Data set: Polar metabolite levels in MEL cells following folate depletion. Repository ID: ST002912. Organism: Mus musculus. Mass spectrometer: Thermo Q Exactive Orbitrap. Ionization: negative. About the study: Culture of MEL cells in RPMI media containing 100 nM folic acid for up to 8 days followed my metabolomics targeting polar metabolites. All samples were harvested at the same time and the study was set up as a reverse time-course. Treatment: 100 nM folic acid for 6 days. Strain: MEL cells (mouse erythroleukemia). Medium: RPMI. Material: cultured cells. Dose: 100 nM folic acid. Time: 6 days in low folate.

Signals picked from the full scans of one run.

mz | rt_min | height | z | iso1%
125.900 | 16.48 | 2.5e4 | - | -
94.984 | 16.48 | 2.4e4 | - | -
116.929 | 16.53 | 3.8e5 | - | -
110.025 | 16.53 | 3.0e5 | - | -
95.980 | 16.53 | 1.8e5 | - | -
134.048 | 16.58 | 5.1e4 | - | -
188.955 | 16.65 | 3.0e4 | - | -
90.972 | 16.73 | 3.4e5 | - | -
101.025 | 16.73 | 3.0e5 | - | -
101.025 | 16.83 | 3.0e5 | - | -
114.056 | 16.83 | 7.9e4 | - | -
105.020 | 16.91 | 1.6e5 | - | -
90.972 | 16.98 | 3.3e5 | - | -
101.025 | 17.01 | 3.0e5 | - | -
414.847 | 17.03 | 2.3e4 | - | -
350.862 | 17.06 | 3.4e4 | - | -
111.009 | 17.13 | 2.8e5 | - | -
110.025 | 17.16 | 3.3e5 | - | -
101.025 | 17.16 | 3.3e5 | - | -
105.020 | 17.16 | 2.0e5 | 1 | 5
100.041 | 17.16 | 9.7e4 | - | -
272.884 | 17.18 | 2.0e5 | - | -
274.881 | 17.18 | 2.3e4 | - | -
96.978 | 17.21 | 1.2e5 | - | -
134.048 | 17.21 | 5.0e4 | - | -
192.912 | 17.28 | 4.4e4 | - | -
90.972 | 17.33 | 3.4e5 | - | -
134.048 | 17.38 | 5.0e4 | - | -
273.884 | 17.38 | 4.7e4 | - | -
116.960 | 17.41 | 1.2e5 | - | -
195.906 | 17.43 | 1.3e5 | - | -
407.904 | 17.43 | 2.4e4 | - | -
95.980 | 17.46 | 1.7e5 | - | -
101.025 | 17.49 | 3.3e5 | - | -
110.025 | 17.49 | 3.0e5 | - | -
96.970 | 17.49 | 2.9e5 | - | -
117.020 | 17.49 | 2.7e5 | - | -
406.904 | 17.51 | 1.1e5 | - | -
332.898 | 17.54 | 4.1e4 | - | -
96.978 | 17.56 | 1.1e5 | - | -
134.048 | 17.56 | 5.1e4 | - | -
120.973 | 17.61 | 2.3e5 | - | -
314.887 | 17.69 | 8.7e4 | - | -
196.904 | 17.69 | 3.3e4 | - | -
392.865 | 17.71 | 2.9e4 | - | -
95.980 | 17.74 | 1.6e5 | - | -
90.972 | 17.79 | 3.2e5 | - | -
250.948 | 17.79 | 2.0e5 | - | -
116.960 | 17.79 | 1.2e5 | - | -
114.056 | 17.79 | 8.2e4 | - | -
251.948 | 17.79 | 2.5e4 | - | -
114.934 | 17.79 | 2.2e4 | - | -
117.929 | 17.86 | 5.5e4 | - | -
110.025 | 17.91 | 2.8e5 | - | -
117.020 | 17.91 | 2.4e5 | - | -
144.976 | 17.91 | 1.2e5 | - | -
96.978 | 17.91 | 1.0e5 | - | -
134.048 | 17.94 | 4.9e4 | - | -
116.929 | 17.96 | 4.4e5 | - | -
328.926 | 17.96 | 1.9e5 | 1 | 18
112.936 | 17.96 | 7.4e4 | - | -
138.983 | 17.96 | 2.3e4 | - | -
120.973 | 17.99 | 2.6e5 | - | -
95.980 | 17.99 | 1.5e5 | - | -
90.972 | 18.01 | 3.3e5 | - | -
114.952 | 18.01 | 6.7e4 | - | -
95.980 | 18.06 | 1.5e5 | - | -
96.978 | 18.06 | 1.2e5 | - | -
112.936 | 18.09 | 7.4e4 | - | -
114.056 | 18.16 | 7.6e4 | - | -
134.048 | 18.16 | 4.7e4 | - | -
336.870 | 18.16 | 2.9e4 | - | -
172.971 | 18.19 | 3.2e5 | - | -
111.009 | 18.19 | 2.6e5 | - | -
176.936 | 18.19 | 3.2e4 | - | -
122.968 | 18.22 | 1.8e5 | - | -
134.048 | 18.24 | 5.4e4 | - | -
90.972 | 18.29 | 3.0e5 | - | -
354.880 | 18.29 | 6.6e4 | - | -
232.938 | 18.29 | 2.3e4 | - | -
129.020 | 18.32 | 4.8e5 | - | -
276.902 | 18.32 | 4.1e4 | - | -
95.980 | 18.34 | 1.5e5 | - | -
154.960 | 18.34 | 1.1e5 | - | -
254.920 | 18.34 | 1.1e5 | - | -
110.025 | 18.37 | 3.0e5 | - | -
90.972 | 18.37 | 2.9e5 | - | -
122.968 | 18.37 | 2.1e5 | - | -
154.973 | 18.47 | 2.7e4 | - | -
158.909 | 18.49 | 6.0e4 | - | -
376.862 | 18.49 | 5.2e4 | - | -
157.910 | 18.49 | 4.0e4 | - | -
84.009 | 18.52 | 3.9e5 | - | -
160.911 | 18.52 | 6.8e4 | - | -
156.909 | 18.57 | 1.7e5 | - | -
114.952 | 18.57 | 6.3e4 | - | -
294.913 | 18.57 | 3.5e4 | - | -
118.009 | 18.59 | 2.5e4 | - | -
140.979 | 18.64 | 2.4e5 | - | -
482.827 | 18.64 | 2.7e4 | - | -
146.966 | 18.67 | 3.4e5 | - | -
134.048 | 18.67 | 5.1e4 | - | -
316.895 | 18.67 | 3.0e4 | - | -
388.866 | 18.67 | 2.9e4 | - | -
368.872 | 18.67 | 2.7e4 | - | -
355.880 | 18.67 | 2.7e4 | - | -
474.835 | 18.69 | 2.3e4 | - | -
456.836 | 18.72 | 2.6e4 | - | -
338.886 | 18.72 | 2.6e4 | - | -
194.953 | 18.74 | 8.1e4 | - | -
391.868 | 18.74 | 2.8e4 | - | -
441.848 | 18.74 | 2.6e4 | - | -
371.872 | 18.74 | 2.3e4 | - | -
735.754 | 18.77 | 3.1e4 | - | -
169.992 | 18.77 | 2.4e4 | - | -
129.020 | 18.79 | 4.6e5 | - | -
110.025 | 18.79 | 3.4e5 | - | -
178.976 | 18.79 | 7.2e4 | - | -
576.805 | 18.79 | 3.8e4 | - | -
556.809 | 18.79 | 3.6e4 | - | -
682.774 | 18.79 | 3.2e4 | - | -
726.753 | 18.79 | 2.9e4 | - | -
601.803 | 18.79 | 2.8e4 | - | -
105.020 | 18.82 | 2.0e5 | - | -
138.942 | 18.82 | 9.2e4 | - | -
113.036 | 18.82 | 5.7e4 | - | -
182.932 | 18.82 | 3.8e4 | - | -
780.747 | 18.82 | 3.7e4 | - | -
716.762 | 18.82 | 2.8e4 | - | -
180.959 | 18.84 | 1.9e5 | - | -
246.930 | 18.84 | 1.4e5 | - | -
292.909 | 18.84 | 6.1e4 | - | -
788.741 | 18.84 | 5.1e4 | - | -
234.946 | 18.84 | 4.5e4 | - | -
101.019 | 18.84 | 3.6e4 | - | -
200.958 | 18.87 | 4.5e5 | - | -
156.944 | 18.87 | 3.1e5 | - | -
82.975 | 18.87 | 1.7e5 | - | -
100.990 | 18.87 | 1.6e5 | - | -
123.057 | 18.87 | 7.0e4 | - | -
146.025 | 18.87 | 4.9e4 | - | -
134.986 | 18.89 | 2.2e5 | - | -
114.056 | 18.89 | 1.0e5 | - | -
122.025 | 18.89 | 8.5e4 | - | -
125.025 | 18.89 | 6.8e4 | - | -
140.934 | 18.89 | 6.3e4 | - | -
154.015 | 18.89 | 5.6e4 | - | -
87.045 | 18.89 | 3.8e4 | - | -
101.981 | 18.91 | 1.4e5 | - | -
352.895 | 18.91 | 7.8e4 | - | -
350.871 | 18.94 | 9.4e4 | - | -
121.041 | 18.94 | 9.3e4 | - | -
966.685 | 18.94 | 6.7e4 | - | -
266.930 | 18.96 | 4.4e5 | - | -
122.976 | 18.96 | 8.5e4 | - | -
515.833 | 18.96 | 7.5e4 | - | -
222.916 | 18.98 | 2.4e5 | - | -
356.886 | 18.98 | 1.8e5 | - | -
228.958 | 18.98 | 1.6e5 | - | -
310.878 | 18.98 | 1.2e5 | - | -
122.963 | 19.01 | 4.3e5 | - | -
101.025 | 19.01 | 3.7e5 | - | -
188.956 | 19.01 | 1.5e5 | - | -
232.925 | 19.01 | 1.5e5 | - | -
186.973 | 19.01 | 1.4e5 | - | -
123.012 | 19.01 | 1.4e5 | - | -
189.025 | 19.01 | 1.2e5 | - | -
244.964 | 19.01 | 1.0e5 | - | -
296.919 | 19.01 | 9.5e4 | - | -
182.989 | 19.03 | 4.3e5 | - | -
100.982 | 19.03 | 2.5e5 | - | -
180.927 | 19.03 | 2.0e5 | - | -
397.861 | 19.03 | 1.8e5 | - | -
336.890 | 19.03 | 1.2e5 | - | -
402.373 | 19.03 | 1.1e5 | - | -
229.026 | 19.03 | 1.1e5 | - | -
409.869 | 19.03 | 1.0e5 | - | -
160.965 | 19.03 | 7.4e4 | - | -
81.991 | 19.03 | 5.3e4 | - | -
449.862 | 19.06 | 3.5e5 | - | -
356.905 | 19.06 | 2.6e5 | - | -
145.979 | 19.06 | 2.3e5 | - | -
383.891 | 19.06 | 1.9e5 | - | -
246.899 | 19.06 | 1.8e5 | - | -
286.891 | 19.06 | 1.7e5 | - | -
244.906 | 19.06 | 1.5e5 | - | -
931.029 | 19.06 | 1.4e5 | 3 | 110
375.871 | 19.06 | 1.1e5 | - | -
229.046 | 19.06 | 1.1e5 | - | -
122.924 | 19.06 | 1.1e5 | - | -
399.885 | 19.06 | 1.1e5 | - | -
102.990 | 19.08 | 3.8e5 | - | -
966.018 | 19.08 | 3.5e5 | - | -
633.799 | 19.08 | 3.3e5 | - | -
190.956 | 19.08 | 3.2e5 | - | -
438.867 | 19.08 | 2.7e5 | - | -
333.899 | 19.08 | 2.6e5 | - | -
334.881 | 19.08 | 2.5e5 | - | -
838.398 | 19.08 | 2.5e5 | - | -
291.896 | 19.08 | 2.0e5 | - | -
951.195 | 19.08 | 1.6e5 | - | -
122.923 | 19.08 | 1.6e5 | - | -
146.980 | 19.08 | 1.6e5 | - | -
311.892 | 19.08 | 1.5e5 | - | -
296.920 | 19.08 | 1.5e5 | - | -
73.728 | 19.08 | 6.8e4 | - | -
188.933 | 19.10 | 4.7e5 | - | -
246.943 | 19.10 | 4.5e5 | - | -
878.216 | 19.10 | 2.8e5 | - | -
898.211 | 19.10 | 2.4e5 | - | -
202.953 | 19.10 | 2.4e5 | - | -
845.731 | 19.10 | 2.3e5 | - | -
355.903 | 19.10 | 2.3e5 | - | -
91.638 | 19.10 | 2.3e5 | - | -
790.078 | 19.10 | 1.9e5 | - | -
817.403 | 19.10 | 1.8e5 | - | -
347.865 | 19.10 | 1.7e5 | - | -
253.928 | 19.10 | 1.6e5 | - | -
183.985 | 19.10 | 1.6e5 | - | -
352.863 | 19.10 | 1.6e5 | - | -
73.977 | 19.10 | 1.2e5 | - | -
103.412 | 19.10 | 1.2e5 | - | -
288.888 | 19.10 | 9.3e4 | - | -
772.251 | 19.13 | 4.9e5 | 2 | 54
480.854 | 19.13 | 4.4e5 | - | -
408.885 | 19.13 | 3.7e5 | - | -
386.882 | 19.13 | 3.2e5 | - | -
931.197 | 19.13 | 2.8e5 | 2 | 171
91.640 | 19.13 | 2.7e5 | - | -
895.708 | 19.13 | 2.5e5 | - | -
661.452 | 19.13 | 2.4e5 | - | -
538.821 | 19.13 | 2.3e5 | - | -
706.786 | 19.13 | 2.0e5 | - | -
873.718 | 19.13 | 2.0e5 | - | -
803.075 | 19.13 | 2.0e5 | - | -
452.854 | 19.13 | 2.0e5 | - | -
558.819 | 19.13 | 1.9e5 | - | -
838.732 | 19.13 | 1.7e5 | - | -
328.880 | 19.13 | 1.5e5 | - | -
664.785 | 19.13 | 1.3e5 | - | -
103.414 | 19.13 | 1.3e5 | - | -
100.959 | 19.13 | 1.3e5 | - | -
150.963 | 19.13 | 1.2e5 | - | -
462.850 | 19.13 | 1.2e5 | - | -
85.752 | 19.13 | 1.1e5 | - | -
85.751 | 19.13 | 1.0e5 | - | -
434.845 | 19.13 | 8.3e4 | - | -
100.002 | 19.15 | 4.8e5 | - | -
825.232 | 19.15 | 4.2e5 | - | -
335.399 | 19.15 | 4.2e5 | - | -
944.028 | 19.15 | 4.1e5 | - | -
792.247 | 19.15 | 4.0e5 | - | -
366.886 | 19.15 | 3.8e5 | - | -
489.855 | 19.15 | 2.8e5 | - | -
99.007 | 19.15 | 2.6e5 | - | -
256.927 | 19.15 | 2.5e5 | - | -
719.100 | 19.15 | 2.3e5 | 3 | 90
825.398 | 19.15 | 2.2e5 | - | -
527.331 | 19.15 | 2.2e5 | - | -
909.039 | 19.15 | 2.1e5 | - | -
813.738 | 19.15 | 1.9e5 | - | -
208.955 | 19.15 | 1.8e5 | - | -
896.041 | 19.15 | 1.8e5 | - | -
620.816 | 19.15 | 1.8e5 | - | -
359.893 | 19.15 | 1.8e5 | - | -
984.181 | 19.15 | 1.6e5 | 2 | 85
82.086 | 19.15 | 1.2e5 | - | -
101.019 | 19.15 | 1.0e5 | - | -
100.219 | 19.15 | 8.5e4 | - | -
485.840 | 19.15 | 8.2e4 | - | -
91.745 | 19.15 | 8.2e4 | - | -
101.989 | 19.17 | 4.4e5 | - | -
789.745 | 19.17 | 3.9e5 | - | -
378.887 | 19.17 | 3.2e5 | - | -
860.388 | 19.17 | 3.0e5 | 3 | 104
165.974 | 19.17 | 2.9e5 | - | -
315.402 | 19.17 | 2.6e5 | - | -
648.122 | 19.17 | 2.4e5 | - | -
99.009 | 19.17 | 2.4e5 | - | -
979.348 | 19.17 | 2.3e5 | - | -
346.889 | 19.17 | 2.0e5 | - | -
303.903 | 19.17 | 1.8e5 | - | -
768.088 | 19.17 | 1.7e5 | - | -
485.855 | 19.17 | 1.5e5 | - | -
76.200 | 19.17 | 1.5e5 | - | -
76.199 | 19.17 | 1.3e5 | - | -
70.312 | 19.17 | 1.2e5 | - | -
82.087 | 19.17 | 1.2e5 | - | -
486.857 | 19.17 | 9.5e4 | - | -
83.726 | 19.17 | 7.9e4 | - | -
826.735 | 19.20 | 3.8e5 | - | -
388.889 | 19.20 | 3.5e5 | - | -
372.895 | 19.20 | 3.2e5 | - | -
754.423 | 19.20 | 2.9e5 | 3 | 104
522.865 | 19.20 | 2.8e5 | - | -
389.879 | 19.20 | 2.7e5 | - | -
683.780 | 19.20 | 2.5e5 | - | -
478.859 | 19.20 | 2.1e5 | - | -
590.817 | 19.20 | 2.1e5 | - | -
726.781 | 19.20 | 2.0e5 | - | -
124.002 | 19.20 | 2.0e5 | - | -
344.878 | 19.20 | 1.9e5 | - | -
588.838 | 19.20 | 1.8e5 | - | -
79.865 | 19.20 | 1.7e5 | - | -
417.857 | 19.20 | 1.7e5 | - | -
189.009 | 19.20 | 1.7e5 | - | -
399.872 | 19.20 | 1.6e5 | - | -
123.004 | 19.20 | 1.6e5 | - | -
611.803 | 19.20 | 1.5e5 | - | -
874.052 | 19.20 | 1.5e5 | - | -
79.864 | 19.20 | 1.4e5 | - | -
336.891 | 19.20 | 1.3e5 | - | -
101.013 | 19.20 | 1.2e5 | - | -
70.313 | 19.20 | 1.2e5 | - | -
314.919 | 19.20 | 1.2e5 | - | -
100.953 | 19.20 | 9.3e4 | - | -
87.973 | 19.20 | 7.8e4 | - | -
100.989 | 19.22 | 3.2e5 | - | -
188.928 | 19.22 | 2.9e5 | - | -
454.353 | 19.22 | 2.5e5 | 2 | 77
211.953 | 19.22 | 2.5e5 | - | -
296.920 | 19.22 | 2.4e5 | - | -
187.956 | 19.22 | 2.2e5 | - | -
878.716 | 19.22 | 2.0e5 | - | -
162.953 | 19.22 | 1.8e5 | - | -
293.920 | 19.22 | 1.8e5 | - | -
156.955 | 19.22 | 1.7e5 | - | -
439.864 | 19.22 | 1.7e5 | - | -
362.892 | 19.22 | 1.5e5 | - | -
684.113 | 19.22 | 1.5e5 | - | -
866.725 | 19.22 | 1.5e5 | - | -
909.712 | 19.22 | 1.5e5 | - | -
349.391 | 19.22 | 1.5e5 | - | -
412.887 | 19.22 | 1.3e5 | - | -
228.819 | 19.22 | 1.2e5 | - | -
717.768 | 19.22 | 1.1e5 | - | -
100.952 | 19.22 | 1.1e5 | - | -
697.444 | 19.22 | 1.0e5 | - | -
770.753 | 19.22 | 1.0e5 | - | -
845.231 | 19.25 | 3.9e5 | - | -
825.066 | 19.25 | 2.8e5 | - | -
168.962 | 19.25 | 2.6e5 | - | -
792.748 | 19.25 | 2.5e5 | - | -
384.877 | 19.25 | 2.3e5 | - | -
767.753 | 19.25 | 2.2e5 | - | -
932.700 | 19.25 | 1.9e5 | - | -
803.409 | 19.25 | 1.9e5 | - | -
707.774 | 19.25 | 1.7e5 | - | -
122.932 | 19.25 | 1.7e5 | - | -
261.918 | 19.25 | 1.4e5 | - | -
73.978 | 19.25 | 1.4e5 | - | -
188.872 | 19.25 | 1.3e5 | - | -
402.886 | 19.25 | 1.2e5 | - | -
228.842 | 19.25 | 1.1e5 | - | -
966.353 | 19.25 | 1.1e5 | - | -
100.959 | 19.25 | 8.9e4 | - | -
228.944 | 19.27 | 4.3e5 | - | -
207.954 | 19.27 | 3.4e5 | - | -
334.918 | 19.27 | 2.7e5 | - | -
134.973 | 19.27 | 2.7e5 | - | -
732.431 | 19.27 | 2.6e5 | 3 | 70
185.972 | 19.27 | 2.2e5 | - | -
250.921 | 19.27 | 1.6e5 | - | -
162.968 | 19.27 | 1.6e5 | - | -
189.026 | 19.27 | 1.5e5 | - | -
865.733 | 19.27 | 1.4e5 | - | -
138.020 | 19.27 | 1.2e5 | - | -
505.836 | 19.29 | 2.6e5 | - | -
419.868 | 19.29 | 2.4e5 | - | -
95.980 | 19.29 | 2.4e5 | - | -
420.866 | 19.29 | 1.9e5 | - | -
364.875 | 19.29 | 1.9e5 | - | -
113.025 | 19.29 | 1.1e5 | - | -
286.923 | 19.29 | 1.0e5 | - | -
229.024 | 19.29 | 1.0e5 | - | -
250.940 | 19.29 | 9.1e4 | - | -
331.895 | 19.29 | 7.7e4 | - | -
334.914 | 19.32 | 1.3e5 | - | -
472.850 | 19.32 | 1.1e5 | - | -
306.923 | 19.34 | 2.9e5 | - | -
450.843 | 19.34 | 1.5e5 | - | -
122.974 | 19.36 | 1.7e5 | - | -
96.978 | 19.36 | 1.4e5 | - | -
352.895 | 19.36 | 8.6e4 | - | -
394.853 | 19.39 | 1.1e5 | - | -
122.975 | 19.39 | 9.3e4 | - | -
262.908 | 19.41 | 1.2e5 | - | -
673.772 | 19.44 | 1.9e5 | - | -
726.752 | 19.44 | 1.5e5 | - | -
356.874 | 19.44 | 7.3e4 | - | -
100.953 | 19.44 | 6.4e4 | - | -
122.924 | 19.44 | 6.3e4 | - | -
246.930 | 19.46 | 1.6e5 | - | -
100.982 | 19.46 | 1.4e5 | - | -
779.736 | 19.46 | 9.4e4 | - | -
830.056 | 19.46 | 9.3e4 | - | -
865.379 | 19.46 | 8.5e4 | - | -
101.020 | 19.46 | 5.9e4 | - | -
368.873 | 19.46 | 5.0e4 | - | -
620.787 | 19.48 | 1.8e5 | - | -
